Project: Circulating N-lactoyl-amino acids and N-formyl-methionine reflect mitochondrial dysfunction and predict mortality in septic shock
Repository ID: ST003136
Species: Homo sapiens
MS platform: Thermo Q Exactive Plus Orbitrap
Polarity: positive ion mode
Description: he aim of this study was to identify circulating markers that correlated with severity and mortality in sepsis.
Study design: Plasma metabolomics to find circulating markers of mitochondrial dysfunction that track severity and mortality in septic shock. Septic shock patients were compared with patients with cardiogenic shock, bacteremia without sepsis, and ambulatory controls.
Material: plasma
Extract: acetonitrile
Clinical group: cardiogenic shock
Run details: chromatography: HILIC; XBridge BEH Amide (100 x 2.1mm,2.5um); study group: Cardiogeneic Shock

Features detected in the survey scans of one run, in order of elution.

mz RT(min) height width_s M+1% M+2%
899.205 4.11 8.2e4 7 112 -
167.083 4.13 1.0e6 7 - -
342.212 4.13 9.1e5 7 38 -
190.086 4.13 8.2e5 7 - -
750.410 4.13 6.5e5 6 53 -
121.078 4.13 5.1e5 7 - -
207.112 4.13 5.1e5 7 - -
77.038 4.13 4.4e5 7 - -
163.086 4.13 3.6e5 7 - -
794.436 4.13 3.4e5 6 45 -
353.696 4.13 2.8e5 6 - -
93.070 4.13 2.5e5 8 - -
198.062 4.13 2.5e5 7 - -
375.709 4.13 2.3e5 6 - -
838.463 4.13 2.0e5 6 - -
275.123 4.13 1.8e5 7 - -
74.023 4.13 1.8e5 8 - -
436.121 4.13 1.7e5 6 - -
627.318 4.13 1.6e5 7 - -
617.329 4.13 1.4e5 7 - -
79.054 4.13 1.4e5 7 - -
701.175 4.13 1.3e5 9 - -
220.044 4.13 1.2e5 5 - -
297.105 4.13 1.2e5 5 - -
104.062 4.13 1.1e5 5 - -
869.853 4.13 1.1e5 15 - -
397.722 4.13 1.0e5 5 - -
191.085 4.13 9.1e4 5 - -
200.139 4.13 8.6e4 12 - -
786.598 4.13 7.9e4 19 - -
253.055 4.15 1.1e6 8 15 -
706.384 4.15 9.8e5 7 37 -
362.209 4.15 8.9e5 7 36 -
247.048 4.15 7.8e5 7 15 -
303.095 4.15 4.6e5 6 - -
583.293 4.15 3.2e5 6 - -
85.028 4.15 3.0e5 7 - -
174.055 4.15 2.1e5 9 - -
794.467 4.15 2.0e5 3 - -
150.055 4.15 1.5e5 6 - -
340.196 4.15 1.5e5 5 - -
210.089 4.15 1.3e5 6 - -
234.167 4.15 1.3e5 7 - -
236.170 4.15 1.2e5 5 - -
119.073 4.15 1.2e5 8 - -
483.122 4.15 1.1e5 5 - -
214.047 4.15 1.0e5 7 - -
173.081 4.15 7.8e4 8 - -
290.134 4.15 6.9e4 7 - -
281.113 4.17 7.9e5 6 17 -
539.267 4.17 5.7e5 6 - -
646.415 4.17 4.0e5 7 36 -
166.156 4.17 2.4e5 10 - -
296.149 4.17 2.4e5 7 - -
115.075 4.17 2.0e5 8 - -
477.212 4.17 1.9e5 13 - -
555.240 4.17 1.4e5 5 - -
623.287 4.17 1.3e5 6 - -
397.111 4.17 1.3e5 7 - -
615.314 4.17 1.1e5 8 - -
673.352 4.17 1.1e5 7 - -
440.116 4.17 1.1e5 6 - -
74.071 4.17 9.3e4 8 - -
607.311 4.17 7.0e4 10 - -
291.031 4.17 6.9e4 7 - -
591.317 4.19 6.0e5 9 33 -
303.083 4.19 3.3e5 6 - -
268.090 4.19 3.2e5 6 - -
651.370 4.19 2.8e5 8 44 -
511.214 4.19 2.7e5 6 - -
149.019 4.19 2.7e5 7 - -
429.232 4.19 2.0e5 5 - -
154.061 4.19 1.5e5 5 - -
451.135 4.19 1.2e5 10 - -
344.194 4.19 8.8e4 9 - -
260.075 4.19 8.6e4 8 - -
214.143 4.19 8.3e4 7 - -
226.024 4.19 7.7e4 5 - -
113.071 4.19 7.5e4 17 - -
385.206 4.21 4.7e5 7 21 -
412.196 4.21 2.7e5 5 - -
326.145 4.21 2.2e5 7 - -
579.262 4.21 1.9e5 6 - -
659.330 4.21 1.6e5 25 - -
223.020 4.21 1.5e5 7 - -
268.008 4.21 1.2e5 5 - -
657.311 4.21 1.1e5 15 - -
345.213 4.21 7.0e4 9 - -
625.322 4.21 6.1e4 21 - -
423.162 4.23 7.0e5 6 18 -
530.280 4.23 5.7e5 7 22 -
467.188 4.23 3.7e5 6 - -
132.151 4.23 2.8e5 6 - -
87.093 4.23 2.7e5 5 - -
263.102 4.23 1.7e5 6 - -
760.484 4.23 1.4e5 5 - -
487.285 4.23 1.2e5 5 - -
667.313 4.23 1.2e5 6 - -
89.060 4.23 6.2e4 14 - -
341.180 4.25 1.0e6 6 13 -
379.136 4.25 7.0e5 5 - -
173.128 4.25 5.1e5 8 - -
516.301 4.25 3.4e5 6 - -
443.259 4.25 2.8e5 6 - -
399.233 4.25 2.5e5 6 - -
535.235 4.25 2.3e5 6 - -
144.982 4.25 1.8e5 9 - -
340.102 4.25 1.7e5 7 - -
234.024 4.25 1.6e5 6 - -
686.337 4.25 1.4e5 6 - -
362.084 4.25 1.4e5 5 - -
73.028 4.25 8.2e4 6 - -
693.332 4.25 7.7e4 11 - -
97.065 4.25 6.1e4 7 - -
85.040 4.25 5.9e4 23 - -
304.211 4.25 5.5e4 7 - -
486.254 4.27 3.2e5 6 21 -
760.583 4.27 1.7e5 19 - -
117.113 4.27 1.4e5 14 - -
587.242 4.27 1.3e5 5 - -
491.209 4.27 1.2e5 6 - -
153.090 4.27 1.1e5 8 - -
643.332 4.27 1.1e5 21 - -
806.566 4.27 1.0e5 11 - -
473.278 4.27 1.0e5 13 - -
572.269 4.27 1.0e5 7 - -
188.092 4.27 9.6e4 8 - -
577.224 4.27 9.1e4 7 - -
210.079 4.27 7.1e4 6 - -
266.121 4.27 6.2e4 18 - -
190.107 4.27 6.1e4 25 - -
784.577 4.27 5.9e4 19 - -
908.955 4.29 5.5e5 6 21 -
176.029 4.29 4.4e5 6 - -
273.048 4.29 4.0e5 7 - -
137.068 4.29 3.2e5 11 - -
335.110 4.29 2.7e5 6 - -
355.207 4.29 2.5e5 5 - -
758.568 4.29 2.3e5 29 - -
366.186 4.29 2.1e5 6 - -
184.064 4.29 1.9e5 6 - -
674.373 4.29 1.7e5 5 - -
371.032 4.29 1.6e5 7 - -
90.055 4.29 1.6e5 9 - -
103.050 4.29 1.0e5 9 - -
799.841 4.29 1.0e5 6 - -
206.045 4.29 8.9e4 9 - -
146.117 4.29 8.2e4 5 - -
641.316 4.29 7.5e4 16 - -
384.222 4.31 5.0e5 6 - -
230.138 4.31 4.7e5 8 - -
640.368 4.31 2.3e5 6 39 -
442.227 4.31 1.5e5 6 - -
286.114 4.31 1.3e5 8 - -
97.076 4.31 1.0e5 8 - -
794.886 4.31 9.5e4 7 - -
306.137 4.31 8.3e4 6 - -
224.064 4.31 8.2e4 5 - -
70.065 4.31 6.6e4 19 - -
174.112 4.31 5.3e4 11 - -
283.032 4.33 4.2e5 8 - -
235.117 4.33 2.5e5 6 - -
291.084 4.33 1.7e5 5 - -
618.384 4.33 1.5e5 8 34 -
223.107 4.33 1.4e5 7 - -
103.039 4.33 1.4e5 17 - -
533.109 4.33 1.3e5 6 - -
218.059 4.33 1.2e5 5 - -
133.086 4.33 8.1e4 5 - -
339.191 4.33 7.5e4 6 - -
217.068 4.33 7.3e4 11 - -
184.133 4.33 7.3e4 6 - -
760.459 4.33 7.2e4 8 - -
155.045 4.33 7.2e4 6 - -
760.709 4.33 6.3e4 7 - -
268.055 4.33 5.4e4 8 - -
263.139 4.35 8.0e5 7 14 -
289.040 4.35 4.7e5 8 10 -
245.077 4.35 3.9e5 6 - -
311.181 4.35 3.2e5 5 - -
207.122 4.35 2.2e5 5 - -
473.063 4.35 2.1e5 6 - -
160.043 4.35 1.5e5 5 - -
209.055 4.35 1.5e5 6 - -
606.348 4.35 1.0e5 8 - -
782.975 4.35 9.4e4 12 - -
782.724 4.35 8.8e4 6 - -
804.987 4.35 8.5e4 13 - -
551.209 4.35 7.6e4 14 - -
147.047 4.35 7.2e4 5 - -
305.014 4.35 6.1e4 5 - -
749.705 4.35 5.9e4 6 - -
136.048 4.35 5.3e4 6 - -
793.478 4.35 5.2e4 10 130 -
203.116 4.35 5.0e4 8 - -
467.154 4.35 4.9e4 6 - -
159.113 4.37 6.4e5 7 - -
337.175 4.37 3.3e5 10 17 -
142.086 4.37 3.1e5 7 - -
134.117 4.37 2.7e5 12 - -
302.196 4.37 2.6e5 7 - -
546.254 4.37 1.7e5 6 - -
215.064 4.37 1.4e5 6 - -
495.045 4.37 1.2e5 6 - -
815.743 4.37 7.7e4 7 - -
793.730 4.37 6.8e4 7 - -
804.736 4.37 6.5e4 10 - -
826.750 4.37 5.8e4 6 - -
226.128 4.39 5.0e5 5 - -
165.013 4.39 5.0e5 10 - -
163.096 4.39 4.4e5 5 - -
284.064 4.39 2.6e5 7 - -
191.091 4.39 2.3e5 5 - -
632.399 4.39 2.2e5 7 34 -
615.373 4.39 1.6e5 7 48 -
403.320 4.39 1.3e5 6 - -
385.309 4.39 1.2e5 6 - -
247.105 4.39 1.2e5 10 - -
413.017 4.39 1.2e5 6 - -
87.044 4.39 1.1e5 12 - -
377.191 4.39 9.8e4 6 - -
240.084 4.39 8.1e4 7 - -
771.718 4.39 7.4e4 10 - -
771.968 4.39 7.3e4 5 - -
261.094 4.39 5.8e4 17 - -
849.014 4.39 5.5e4 5 - -
400.269 4.39 5.4e4 8 - -
512.342 4.39 5.3e4 6 - -
100.076 4.41 1.0e6 6 - -
304.161 4.41 7.5e5 7 - -
340.196 4.41 4.7e5 6 - -
160.097 4.41 3.8e5 6 - -
637.355 4.41 2.5e5 8 44 -
677.338 4.41 2.5e5 15 40 -
610.359 4.41 1.3e5 12 43 -
279.134 4.41 1.0e5 8 - -
804.485 4.41 6.9e4 12 - -
124.076 4.41 6.9e4 12 - -
291.191 4.41 6.4e4 6 - -
827.001 4.41 6.0e4 11 - -
200.091 4.41 5.4e4 10 - -
221.092 4.43 7.6e5 8 - -
321.180 4.43 4.9e5 7 13 -
243.074 4.43 3.2e5 6 - -
746.468 4.43 2.5e5 6 37 -
319.165 4.43 2.4e5 6 - -
228.994 4.43 2.1e5 10 - -
452.275 4.43 1.8e5 6 - -
613.358 4.43 1.8e5 6 50 -
237.087 4.43 1.5e5 8 - -
661.343 4.43 9.3e4 7 - -
301.117 4.43 8.5e4 17 - -
382.070 4.43 7.9e4 5 - -
723.423 4.43 5.8e4 8 - -
635.872 4.43 5.7e4 8 - -
322.175 4.43 5.7e4 5 - -
266.105 4.43 4.8e4 6 - -
80.049 4.45 8.7e5 18 6 -
221.045 4.45 6.4e5 8 - -
87.093 4.45 4.7e5 7 - -
782.568 4.45 2.6e5 8 63 -
171.113 4.45 2.4e5 6 - -
275.123 4.45 2.0e5 7 - -
591.344 4.45 1.8e5 7 52 -
115.075 4.45 1.8e5 7 - -
234.024 4.45 1.7e5 6 - -
197.078 4.45 1.6e5 5 - -
329.142 4.45 1.5e5 7 - -
675.322 4.45 1.5e5 10 63 -
158.081 4.45 1.5e5 7 - -
82.065 4.45 1.3e5 6 - -
810.599 4.45 1.3e5 8 - -
627.338 4.45 1.3e5 10 - -
569.332 4.45 1.2e5 7 55 -
348.238 4.45 1.1e5 7 - -
297.105 4.45 1.1e5 6 - -
188.175 4.45 1.1e5 36 - -
216.060 4.45 9.8e4 7 - -
679.397 4.45 9.7e4 6 75 -
175.086 4.45 7.6e4 11 - -
70.073 4.45 7.5e4 6 - -
237.019 4.45 7.3e4 6 - -
761.585 4.45 7.2e4 8 - -
254.084 4.45 7.1e4 7 - -
265.055 4.45 6.8e4 5 - -
392.094 4.45 6.7e4 6 - -
192.039 4.45 6.0e4 6 - -
79.042 4.45 6.0e4 6 - -
274.164 4.45 5.9e4 6 - -
259.069 4.45 5.2e4 6 - -
75.031 4.45 5.1e4 5 - -
131.082 4.45 5.1e4 18 - -
122.060 4.45 4.9e4 14 - -
188.128 4.46 6.4e5 7 12 -
507.147 4.46 6.1e5 6 27 -
194.079 4.46 3.8e5 8 - -
616.259 4.46 3.7e5 6 43 -
80.948 4.46 3.5e5 31 - -
194.117 4.46 3.2e5 50 - -
529.128 4.46 2.3e5 5 20 -
231.134 4.46 2.2e5 6 - -
215.102 4.46 1.8e5 6 - -
635.371 4.46 1.6e5 9 - -
156.065 4.46 1.6e5 6 - -
82.945 4.46 1.3e5 25 - -
475.247 4.46 1.1e5 5 - -
99.066 4.46 1.0e5 7 - -
547.319 4.46 9.9e4 8 67 -
657.384 4.46 9.5e4 11 93 -
203.081 4.46 9.4e4 10 - -
261.144 4.46 9.2e4 6 - -
96.922 4.46 7.2e4 17 - -
97.065 4.46 6.9e4 6 - -
701.409 4.46 6.7e4 11 - -
408.068 4.46 6.4e4 6 - -
523.120 4.46 6.1e4 8 - -
210.079 4.46 5.5e4 7 - -
116.082 4.46 5.3e4 15 - -
126.091 4.46 5.3e4 17 - -
609.326 4.46 4.8e4 6 - -
222.097 4.48 8.7e5 10 - -
128.070 4.48 7.4e5 8 7 -
182.081 4.48 6.6e5 6 8 -
88.076 4.48 5.6e5 91 - -
186.076 4.48 4.8e5 8 - -
455.286 4.48 4.4e5 6 - -
353.191 4.48 4.3e5 6 - -
138.055 4.48 3.9e5 8 - -
206.117 4.48 3.8e5 6 - -
192.123 4.48 3.2e5 6 - -
220.108 4.48 1.6e5 45 - -
324.191 4.48 1.6e5 6 - -
324.080 4.48 1.5e5 5 - -
208.094 4.48 1.4e5 5 - -
585.269 4.48 1.0e5 5 - -
279.031 4.48 1.0e5 8 - -
120.066 4.48 7.7e4 5 - -
525.306 4.48 7.7e4 8 - -
151.084 4.48 6.3e4 6 - -
608.342 4.48 5.8e4 11 - -
242.113 4.48 5.5e4 6 - -
492.143 4.48 5.3e4 7 - -
206.040 4.50 6.9e5 6 6 -
129.102 4.50 4.9e5 7 - -
277.175 4.50 2.5e5 5 - -
346.173 4.50 1.9e5 7 - -
126.055 4.50 1.5e5 8 - -
263.998 4.50 1.3e5 6 - -
241.118 4.50 7.2e4 6 - -
192.102 4.50 7.1e4 10 - -
302.037 4.50 6.3e4 8 - -
245.113 4.50 6.2e4 5 - -
163.053 4.50 6.1e4 26 - -
260.053 4.52 8.6e5 8 8 7
187.057 4.52 6.8e5 6 - -
175.057 4.52 5.0e5 7 - -
87.063 4.52 3.2e5 6 - -
165.076 4.52 2.3e5 5 - -
415.114 4.52 1.9e5 5 - -
182.102 4.52 1.7e5 5 - -
359.124 4.52 1.4e5 7 - -
76.039 4.52 1.3e5 6 - -
120.102 4.52 9.5e4 8 - -
147.022 4.52 8.6e4 5 - -
127.086 4.52 8.3e4 12 - -
200.032 4.52 7.9e4 5 - -
398.253 4.52 6.5e4 5 - -
262.038 4.54 6.8e5 10 - -
144.065 4.54 5.2e5 8 - -
132.065 4.54 4.5e5 6 - -
148.042 4.54 4.0e5 6 - -
306.001 4.54 3.6e5 8 - -
175.071 4.54 3.0e5 6 - -
102.037 4.54 2.4e5 6 - -
154.047 4.54 2.1e5 5 - -
301.038 4.54 1.7e5 5 - -
204.044 4.54 1.6e5 5 - -
217.118 4.54 1.5e5 5 - -
433.070 4.54 1.4e5 6 - -
284.020 4.54 1.3e5 8 - -
243.139 4.54 1.2e5 5 - -
219.972 4.54 1.1e5 6 - -
151.055 4.54 1.1e5 5 - -
177.987 4.54 1.1e5 5 - -
252.109 4.54 1.0e5 5 - -
215.063 4.54 9.6e4 5 - -
235.071 4.54 9.4e4 8 - -
234.087 4.54 9.3e4 14 - -
283.140 4.54 8.6e4 5 - -
345.064 4.54 8.6e4 5 - -
170.117 4.54 8.2e4 6 - -
137.071 4.54 8.1e4 23 - -
240.120 4.54 7.9e4 5 - -
371.147 4.54 7.5e4 5 - -
72.044 4.54 7.3e4 26 - -
223.100 4.54 7.2e4 11 - -
222.155 4.54 6.9e4 5 - -
321.975 4.54 5.7e4 7 - -
147.117 4.54 5.3e4 5 - -
321.078 4.54 5.1e4 5 - -
